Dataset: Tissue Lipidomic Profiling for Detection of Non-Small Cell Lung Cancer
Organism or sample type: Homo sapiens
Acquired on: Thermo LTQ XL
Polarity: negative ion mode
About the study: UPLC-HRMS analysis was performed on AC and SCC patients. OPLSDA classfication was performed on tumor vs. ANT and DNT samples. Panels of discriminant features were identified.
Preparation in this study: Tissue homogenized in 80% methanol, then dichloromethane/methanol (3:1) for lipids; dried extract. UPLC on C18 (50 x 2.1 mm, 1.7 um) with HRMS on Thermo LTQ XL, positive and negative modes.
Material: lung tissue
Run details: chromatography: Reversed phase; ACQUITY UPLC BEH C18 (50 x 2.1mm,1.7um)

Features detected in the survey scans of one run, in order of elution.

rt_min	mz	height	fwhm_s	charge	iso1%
6.76	847.444	1.3e5	32	-	-
6.76	129.054	6.0e4	57	-	-
6.78	1089.635	2.8e5	30	-	-
6.78	186.881	1.2e5	30	-	-
6.78	921.535	1.1e5	26	-	-
6.78	139.006	8.8e4	16	-	-
6.78	232.931	6.3e4	54	-	-
6.78	404.105	5.8e4	8	-	-
6.80	790.538	4.1e5	17	1	49
6.80	163.003	9.1e4	19	-	-
6.80	197.066	8.1e4	27	-	-
6.80	244.067	7.8e4	18	-	-
6.80	233.154	6.2e4	9	-	-
6.82	763.589	1.3e5	17	-	-
6.84	200.046	5.7e4	24	-	-
6.86	132.019	3.7e5	27	-	-
6.86	532.926	8.1e4	9	-	-
6.89	767.532	2.5e5	17	-	-
6.89	832.588	1.0e5	9	-	-
6.89	459.060	7.0e4	5	-	-
6.89	173.035	5.4e4	28	-	-
6.91	594.511	8.7e4	18	-	-
6.93	773.460	1.6e5	39	-	-
6.93	196.983	1.2e5	79	-	-
6.93	906.618	9.5e4	12	-	-
6.93	134.046	7.7e4	75	-	-
6.93	211.026	6.6e4	13	-	-
6.93	130.050	6.0e4	13	-	-
6.95	117.019	1.0e5	18	-	-
6.95	179.035	5.6e4	5	-	-
6.95	172.014	5.5e4	12	-	-
6.97	736.550	2.4e5	13	-	-
6.97	825.554	1.4e5	10	-	-
6.97	157.040	8.2e4	43	-	-
6.97	814.501	8.0e4	18	-	-
6.97	191.107	6.9e4	10	-	-
6.97	773.441	6.6e4	12	-	-
6.97	189.007	6.4e4	7	-	-
6.99	187.941	4.4e5	57	-	-
6.99	1090.639	1.5e5	32	1	52
